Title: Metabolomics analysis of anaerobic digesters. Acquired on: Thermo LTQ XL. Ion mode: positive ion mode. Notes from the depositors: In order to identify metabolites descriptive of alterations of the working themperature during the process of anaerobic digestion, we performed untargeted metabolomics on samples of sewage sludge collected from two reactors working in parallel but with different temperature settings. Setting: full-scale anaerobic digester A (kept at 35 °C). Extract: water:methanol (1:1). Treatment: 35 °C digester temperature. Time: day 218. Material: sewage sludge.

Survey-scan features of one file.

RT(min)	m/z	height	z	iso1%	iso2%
20.42	166.115	9.1e3	-	-	-
20.43	326.067	1.5e4	-	-	-
20.45	164.116	2.3e4	-	-	-
20.45	325.072	1.5e4	-	-	-
20.46	81.987	3.8e4	-	-	-
20.46	131.162	8.2e3	-	-	-
20.48	64.015	3.8e5	-	-	-
20.48	370.295	1.6e4	-	-	-
20.48	222.005	1.2e4	-	-	-
20.48	286.123	1.0e4	-	-	-
20.48	480.279	7.5e3	-	-	-
20.50	77.071	1.6e4	-	-	-
20.50	218.996	1.1e4	-	-	-
20.50	98.975	1.1e4	-	-	-
20.50	79.988	8.4e3	-	-	-
20.51	165.109	2.3e5	-	-	-
20.51	289.113	1.1e4	-	-	-
20.51	294.929	9.2e3	-	-	-
20.54	325.071	1.5e4	-	-	-
20.54	193.142	7.7e3	-	-	-
20.55	267.172	1.0e4	-	-	-
20.55	138.938	9.4e3	-	-	-
20.55	611.354	8.7e3	-	-	-
20.57	167.110	8.6e3	-	-	-
20.57	151.096	8.5e3	-	-	-
20.58	326.067	1.4e4	-	-	-
20.58	286.122	1.3e4	-	-	-
20.58	378.321	8.9e3	-	-	-
20.58	243.287	7.5e3	-	-	-
20.60	213.934	8.2e3	-	-	-
20.60	56.049	7.9e3	-	-	-
20.61	286.106	1.5e4	-	-	-
20.61	328.321	8.4e3	-	-	-
20.63	164.101	1.4e4	-	-	-
20.63	83.060	8.0e3	-	-	-
20.64	165.965	9.0e3	-	-	-
20.66	64.015	4.1e5	-	-	-
20.66	120.966	2.7e4	-	-	-
20.66	114.091	1.9e4	-	-	-
20.67	164.095	1.1e4	-	-	-
